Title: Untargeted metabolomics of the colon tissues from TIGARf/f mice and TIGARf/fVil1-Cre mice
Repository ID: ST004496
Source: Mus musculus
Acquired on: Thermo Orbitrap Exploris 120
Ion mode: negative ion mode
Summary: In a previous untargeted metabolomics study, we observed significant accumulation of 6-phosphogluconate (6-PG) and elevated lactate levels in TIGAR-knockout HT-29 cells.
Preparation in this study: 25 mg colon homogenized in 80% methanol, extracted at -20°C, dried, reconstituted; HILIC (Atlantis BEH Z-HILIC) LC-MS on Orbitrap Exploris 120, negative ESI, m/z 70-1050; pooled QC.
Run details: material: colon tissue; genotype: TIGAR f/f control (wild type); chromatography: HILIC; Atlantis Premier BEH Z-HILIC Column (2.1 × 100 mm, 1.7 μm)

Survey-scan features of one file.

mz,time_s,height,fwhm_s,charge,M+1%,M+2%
130.051,237,6.7e6,2,-,-,-
124.007,237,1.2e7,1,-,-,-
89.024,237,3.5e6,4,-,-,-
179.056,238,5.2e7,8,1,7,1
130.051,238,9.2e6,1,1,5,1
173.093,238,5.0e6,3,1,9,-
135.030,239,4.2e6,2,-,-,-
286.978,239,8.4e6,9,-,-,-
103.004,239,4.9e6,1,-,-,-
167.021,239,3.6e7,1,-,-,-
79.957,239,7.7e6,1,-,-,-
135.030,239,4.7e6,3,-,-,-
71.014,239,3.8e6,4,-,-,-
126.003,240,1.6e7,1,-,-,-
124.007,240,3.4e8,1,-,-,-
88.040,240,1.3e7,1,-,-,-
245.013,240,7.8e6,2,1,9,5
115.004,240,3.7e6,3,1,6,-
163.025,240,3.7e6,7,1,6,-
103.004,240,6.3e6,2,-,-,-
124.007,241,3.8e8,2,-,-,-
167.021,241,8.3e7,2,1,6,1
292.036,241,6.7e6,2,1,7,5
88.040,241,4.1e7,1,-,-,-
79.957,241,1.3e7,2,-,-,-
165.041,241,4.4e6,3,-,-,-
126.003,242,2.2e7,2,1,2,-
125.011,242,1.1e7,3,-,-,-
79.957,243,1.7e7,1,-,-,-
88.040,243,7.3e7,1,1,3,-
124.007,243,5.8e8,3,1,0,5
71.014,243,4.5e6,1,-,-,-
624.066,243,3.5e6,2,1,15,21
125.007,243,5.0e6,5,-,-,-
115.004,243,3.8e6,2,-,-,-
249.022,244,2.2e7,4,1,5,10
79.957,244,1.9e7,1,-,-,-
499.051,244,1.4e7,3,1,9,16
374.036,244,7.1e6,3,-,-,-
749.080,244,4.3e6,3,1,26,31
124.007,244,6.0e8,2,1,0,5
145.014,244,2.8e7,3,1,6,1
125.011,244,1.4e7,2,-,-,-
71.014,244,5.6e6,1,-,-,-
202.079,244,4.8e6,6,1,17,-
88.040,244,8.7e7,2,1,4,-
124.007,245,3.2e8,2,-,-,-
88.040,245,8.5e7,1,1,4,-
179.056,245,2.7e7,2,-,-,-
165.040,246,4.4e7,2,1,6,1
74.025,246,1.2e7,1,-,-,-
112.052,246,6.6e6,2,-,-,-
118.051,246,2.0e7,1,1,8,-
103.004,246,4.2e6,1,-,-,-
88.040,246,7.0e7,2,-,-,-
245.013,246,5.5e6,3,1,11,-
271.004,246,5.3e6,9,-,-,-
89.024,246,4.6e6,5,-,-,-
74.025,247,2.0e7,2,1,2,-
135.030,247,7.1e6,2,1,4,-
118.051,247,4.6e7,1,1,0,1
265.048,247,1.2e7,2,1,7,5
275.065,247,5.7e6,1,-,-,-
112.052,247,4.9e6,2,-,-,-
276.070,247,3.9e6,1,1,8,-
259.091,248,1.1e8,1,1,9,1
118.051,248,5.2e7,2,1,0,1
203.029,248,9.2e6,1,1,4,-
229.081,248,5.7e6,1,-,-,-
200.054,248,2.2e7,2,1,8,-
112.052,248,4.7e6,1,-,-,-
446.063,249,8.4e6,2,1,13,-
364.060,249,7.3e6,2,1,10,-
528.066,249,7.0e6,2,1,17,-
282.057,249,4.6e6,2,1,9,-
141.017,249,2.4e8,1,-,-,-
610.069,249,6.3e6,2,1,19,-
692.072,249,5.6e6,2,1,18,5
649.009,249,4.8e6,12,1,20,-
567.006,249,4.4e6,12,1,23,-
774.075,249,3.6e6,2,1,28,-
141.017,249,2.8e8,1,-,-,-
731.012,249,4.0e6,6,1,27,-
88.040,249,9.4e6,3,-,-,-
634.039,250,2.5e7,6,1,28,5
879.044,250,2.4e7,5,-,-,-
717.043,250,6.4e6,6,1,20,-
70.338,250,6.2e6,2,-,-,-
962.050,250,4.0e6,5,-,-,-
202.079,250,9.0e6,8,1,15,-
306.026,250,2.1e7,8,1,17,-
388.029,250,2.4e7,8,-,-,-
142.020,250,1.6e7,3,-,-,-
798.045,250,1.0e7,7,1,36,6
224.023,250,7.7e6,8,1,22,-
203.087,250,5.2e6,7,-,-,-
551.032,251,1.7e8,7,1,16,-
469.029,251,1.5e8,8,1,13,3
633.035,251,1.4e8,6,-,-,-
715.038,251,1.1e8,7,1,21,-
961.047,251,1.6e7,5,-,-,-
118.051,251,1.1e7,3,-,-,-
70.338,251,6.9e6,1,-,-,-
1002.049,251,3.5e6,2,1,36,-
223.020,251,1.1e8,8,-,-,-
797.041,251,4.5e7,6,-,-,-
880.048,251,7.2e6,5,1,26,-
108.012,251,6.7e6,1,-,-,-
1043.050,251,5.7e6,5,-,-,-
79.449,251,5.4e6,3,-,-,-
389.030,251,4.5e6,8,-,-,-
141.017,252,3.6e8,3,-,-,-
305.023,252,2.3e8,8,-,-,-
387.026,252,2.1e8,8,-,-,-
553.037,252,6.4e6,7,-,-,-
190.015,252,1.2e7,1,-,-,-
141.017,253,3.2e8,3,1,5,-
108.012,254,2.8e7,2,1,3,6
600.031,254,1.7e7,4,1,17,3
354.021,254,1.6e7,4,1,9,5
518.028,254,1.5e7,4,1,13,4
682.034,254,1.4e7,4,1,19,5
190.016,254,2.4e7,3,1,5,4
436.024,254,1.6e7,4,1,12,-
764.037,254,1.1e7,4,1,21,7
272.019,254,7.1e6,3,-,-,-
88.040,254,5.6e6,5,1,6,-
239.014,254,3.5e6,3,-,-,-
108.012,255,2.7e7,2,1,3,6
846.040,255,4.9e6,4,-,-,-
142.020,255,1.3e7,1,-,-,-
108.012,256,1.9e7,1,-,-,-
142.020,256,1.1e7,2,-,-,-
181.029,256,3.5e6,2,-,-,-
141.017,257,2.1e8,4,-,-,-
88.040,257,5.0e6,5,-,-,-
142.020,260,4.1e6,4,1,1,-
141.017,261,5.8e7,3,-,-,-
321.083,263,2.6e7,3,1,14,2
175.025,265,4.4e7,1,-,-,-
74.025,265,4.0e6,2,-,-,-
74.025,265,5.9e6,2,-,-,-
135.030,265,3.8e6,5,1,5,1
179.056,265,7.8e6,4,1,7,-
118.051,265,3.7e6,6,-,-,-
176.028,266,1.2e7,1,1,19,-
87.009,266,5.0e6,2,-,-,-
74.025,266,1.5e7,2,-,-,-
195.051,266,1.4e7,4,1,7,2
115.004,267,7.8e7,2,-,-,-
74.025,267,2.2e7,2,-,-,-
71.014,268,2.0e7,2,-,-,-
115.004,268,1.2e8,4,-,-,-
74.025,268,3.0e7,2,1,2,-
142.999,268,5.7e6,3,1,6,-
173.009,268,3.4e6,2,1,10,19
175.025,268,5.3e8,5,1,7,1
87.009,268,1.9e7,3,1,4,1
101.024,268,4.0e6,3,1,7,-
115.004,269,1.1e8,1,1,5,1
71.014,269,2.0e7,2,1,3,-
113.024,269,4.4e6,4,1,8,-
202.079,269,4.2e6,5,1,18,-
245.043,269,2.1e7,5,1,8,2
88.040,269,4.2e6,4,-,-,-
141.017,269,3.9e6,2,-,-,-
145.062,270,4.4e7,3,-,-,-
87.009,271,8.8e6,2,-,-,-
165.040,271,4.3e6,2,-,-,-
146.065,271,3.5e6,2,-,-,-
142.999,271,3.4e6,1,1,7,-
145.062,272,6.1e7,2,1,6,1
127.051,272,1.3e7,4,1,6,-
313.113,272,1.7e7,3,1,11,1
230.039,272,7.0e6,2,1,6,1
141.017,272,6.3e6,2,-,-,-
471.183,273,3.6e6,3,1,19,4
141.017,274,7.8e6,2,-,-,-
325.114,275,4.3e6,4,1,14,-
195.051,275,7.8e6,5,-,-,-
131.046,275,4.6e6,1,-,-,-
165.040,275,2.7e7,5,1,6,-
179.056,276,8.5e6,3,-,-,-
104.035,276,1.3e7,1,-,-,-
242.080,277,2.1e8,4,1,8,1
316.117,277,6.2e7,4,1,11,2
113.036,277,6.7e6,4,1,6,-
830.322,277,5.8e6,3,1,31,10
131.046,277,1.6e7,2,1,5,1
573.219,277,1.0e7,4,-,-,-
388.148,277,3.7e6,3,1,13,-
104.035,278,2.8e7,1,1,4,1
258.071,278,1.2e7,3,1,9,1
231.060,278,1.7e7,3,1,7,-
74.025,278,1.2e7,3,-,-,-
361.138,278,6.8e6,3,1,11,-
141.017,278,5.6e6,1,-,-,-
104.035,279,3.1e7,2,-,-,-
129.019,279,4.0e6,2,-,-,-
87.009,279,4.6e6,2,-,-,-
290.034,280,1.3e7,4,1,10,5
74.025,280,8.6e6,3,1,4,-
200.056,280,3.7e6,2,1,8,-
87.009,281,8.0e6,1,-,-,-
104.035,282,7.9e6,1,-,-,-
111.009,282,5.3e6,1,-,-,-
83.014,283,5.2e6,1,-,-,-
308.099,283,2.1e7,3,1,12,2
101.024,283,8.9e6,2,-,-,-
75.009,284,3.5e6,3,-,-,-
179.056,284,1.9e8,4,1,7,1
147.030,284,3.8e7,4,1,6,1
87.009,284,3.3e7,4,1,4,1
239.077,284,2.2e7,3,1,9,2
161.046,284,2.0e7,4,1,7,1
99.009,284,1.1e7,4,1,5,-
101.024,284,1.0e7,3,1,5,-
85.029,284,9.4e6,4,1,5,-
71.014,284,8.0e6,4,1,4,-
165.040,284,7.2e6,2,-,-,-
83.014,284,7.1e6,3,1,4,-
129.019,285,3.5e7,2,1,6,-
191.020,285,1.3e7,5,1,9,-
111.009,285,8.8e6,3,-,-,-
89.024,285,5.2e6,6,1,5,-
117.019,285,3.4e6,3,-,-,-
99.009,286,5.0e6,5,-,-,-
195.051,291,5.1e6,10,1,7,-
131.083,296,5.1e6,3,1,5,1
572.080,298,7.3e6,4,1,17,4
299.026,301,3.5e6,3,1,5,2
290.034,303,7.1e6,5,-,-,-
214.049,303,1.4e8,4,1,5,1
451.086,303,6.0e6,4,1,13,4
140.012,303,3.9e6,2,-,-,-
288.120,304,1.1e7,3,1,14,1
611.242,309,4.7e6,2,1,24,6
346.055,311,2.0e7,3,1,11,1
653.140,311,5.2e6,3,1,26,4
78.959,311,1.3e7,1,-,-,-
328.059,311,6.0e6,5,1,12,5
254.078,311,4.9e6,4,1,11,-
306.077,311,2.9e8,4,1,11,4
272.089,311,1.7e7,4,1,11,1
288.066,311,8.2e6,4,1,13,4
267.072,311,5.8e6,4,1,12,2
635.142,311,4.4e6,4,1,26,9
78.959,313,2.1e7,3,-,-,-
664.118,313,4.8e6,4,1,22,7
110.985,313,6.9e6,3,1,2,1
78.959,314,1.2e7,2,-,-,-
318.077,315,4.8e7,4,1,12,4
146.046,315,1.6e7,1,-,-,-
102.056,316,1.0e7,1,-,-,-
147.049,316,5.8e6,1,-,-,-
128.035,316,4.1e7,1,-,-,-
540.054,317,6.0e7,4,1,17,3
662.102,317,2.5e7,4,1,26,-
314.019,317,9.2e6,6,1,8,5
191.020,317,4.0e6,8,1,8,-
282.038,317,3.8e6,3,1,11,-
809.155,317,4.2e6,3,1,28,10
132.030,318,6.7e7,1,1,6,-
147.049,318,2.0e7,3,1,2,-
218.067,318,4.3e6,4,1,10,-
146.046,318,3.7e8,3,1,0,1
128.035,318,9.6e7,3,1,6,1
102.056,318,6.6e7,3,1,4,1
315.081,318,5.4e6,3,-,-,-
203.087,318,4.4e6,4,-,-,-
75.009,319,3.4e6,1,-,-,-
273.038,319,6.7e8,3,1,8,2
78.959,319,8.5e6,4,-,-,-
114.020,319,5.1e6,2,1,7,-
132.030,320,1.8e8,2,1,5,-
547.083,320,1.7e7,3,1,15,5
115.004,320,1.5e7,3,1,5,-
372.963,320,7.5e6,3,1,9,-
202.079,320,7.1e6,4,1,13,-
71.014,320,4.3e6,5,-,-,-
88.040,320,4.5e7,3,1,4,-
75.009,321,9.8e6,3,1,3,-
363.037,321,8.8e6,3,1,11,3
290.034,321,5.7e6,8,-,-,-
287.050,321,6.3e6,3,1,10,-
307.115,321,3.4e6,2,1,14,-
88.040,321,2.0e7,2,-,-,-
88.040,322,1.6e7,2,-,-,-
323.029,323,1.6e7,4,1,10,2
132.030,323,2.2e7,2,-,-,-
188.056,327,1.6e7,3,1,8,1
128.035,327,3.7e6,3,1,6,-
114.020,327,4.3e6,1,-,-,-
160.062,328,3.8e6,3,1,7,1
174.041,329,7.4e7,3,1,6,1
130.051,329,8.6e6,2,1,5,1
73.030,329,6.0e6,1,-,-,-
117.019,329,1.6e7,1,1,8,-
73.029,329,8.4e6,2,-,-,-
114.020,329,8.0e6,2,1,5,1
88.040,329,8.0e6,3,-,-,-
117.019,330,2.5e7,2,1,5,-
382.100,330,4.7e6,2,1,14,2
78.959,330,9.5e6,1,-,-,-
343.019,331,1.5e7,2,1,8,3
270.932,331,9.4e6,2,1,3,3
99.009,331,4.8e6,1,-,-,-
171.006,331,4.5e7,2,1,4,1
191.020,331,4.0e6,7,-,-,-
519.053,331,4.3e6,2,1,14,5
96.970,331,1.1e7,1,-,-,-
409.043,331,7.8e6,2,1,12,3
391.032,331,6.0e6,4,1,12,-
117.019,332,6.7e7,3,1,5,1
73.030,332,3.4e7,2,1,3,1
341.004,332,7.4e6,2,1,7,3
99.009,332,5.8e6,2,1,5,-
347.039,332,5.7e7,3,1,11,2
101.024,332,3.6e6,2,1,6,-
606.074,333,1.5e8,2,1,20,5
663.048,333,4.8e6,2,1,22,7
168.991,333,2.5e7,2,1,4,1
96.970,333,2.2e7,2,-,-,-
338.988,333,1.4e7,2,1,8,2
78.959,333,7.0e6,2,-,-,-
268.916,333,6.1e6,3,1,2,3
300.049,334,8.4e6,3,1,9,2
96.970,334,1.5e7,1,-,-,-
131.035,335,8.3e6,1,1,6,-
131.035,336,9.2e6,1,1,6,1
129.019,336,1.2e7,1,1,6,-
87.045,336,4.1e6,3,1,5,-
135.030,336,1.6e7,1,-,-,-
147.030,336,1.9e7,2,1,5,1
229.012,336,4.5e6,4,-,-,-
363.037,337,1.3e7,2,1,11,2
207.015,337,7.2e6,2,1,7,-
89.024,337,3.5e6,3,1,4,-
135.030,338,6.4e7,2,-,-,-
75.009,338,6.4e6,3,1,3,-
423.022,338,1.5e8,1,1,13,3
422.026,338,3.8e7,1,-,-,-
351.037,338,3.5e6,1,1,12,-
333.059,339,1.4e7,2,1,11,3
282.029,339,3.7e6,2,1,10,-
96.970,339,1.4e8,1,1,0,1
243.027,339,2.0e8,2,-,-,-
78.959,339,1.2e8,1,-,-,-
176.936,339,1.2e8,1,1,0,1
96.970,340,2.0e8,2,1,0,1
194.946,340,3.4e7,3,-,-,-
158.925,340,2.2e7,3,-,-,-
414.845,340,8.1e6,4,1,5,4
196.895,340,3.7e6,4,-,-,-
462.927,340,3.6e6,4,-,-,-
216.928,340,3.5e6,4,-,-,-
362.986,340,3.9e6,4,1,8,5
202.079,340,3.5e6,4,-,-,-
78.959,340,1.1e8,3,-,-,-
341.004,340,1.5e7,3,1,6,3
243.027,340,2.3e8,2,1,7,2
487.062,340,2.1e7,4,1,15,3
389.085,341,6.5e6,4,1,13,3
96.970,342,8.4e7,1,-,-,-
115.004,342,1.3e7,1,-,-,-
246.992,342,5.6e6,2,1,10,-
133.014,342,3.7e7,2,-,-,-
96.970,343,1.1e8,2,-,-,-
229.012,343,8.7e6,3,1,5,2
402.994,343,4.0e6,2,1,11,-
535.037,343,6.4e6,2,1,15,4
71.014,343,8.6e6,1,-,-,-
388.065,343,1.5e7,2,1,12,3
290.088,343,7.3e6,2,1,12,-
89.024,343,4.4e6,2,-,-,-
613.140,344,2.4e7,2,1,23,5
349.021,344,5.5e6,3,1,12,3
71.014,344,1.2e7,1,1,4,-
115.004,344,6.1e7,2,1,5,1
370.054,344,3.8e6,2,1,14,3
133.014,344,1.9e8,1,1,5,1
275.022,344,9.2e7,2,1,9,2
274.025,344,2.4e7,2,1,2,35
89.024,344,5.5e6,4,1,4,-
71.014,345,1.3e7,3,1,4,-
133.014,346,1.6e8,3,-,-,-
426.022,346,7.2e7,3,1,11,-
168.981,346,4.6e6,2,1,4,5
565.048,346,9.7e7,2,1,18,5
78.959,347,2.0e7,1,-,-,-
134.018,347,4.5e6,2,-,-,-
241.012,347,3.6e6,2,1,5,-
115.004,347,3.5e7,1,-,-,-
204.999,347,3.7e6,2,1,7,-
78.959,348,3.3e7,2,-,-,-
140.012,348,1.5e7,1,-,-,-
259.022,348,1.3e7,3,1,8,2
135.030,348,4.7e6,3,1,5,-
78.959,348,3.6e7,2,1,0,-
96.970,348,1.3e7,3,-,-,-
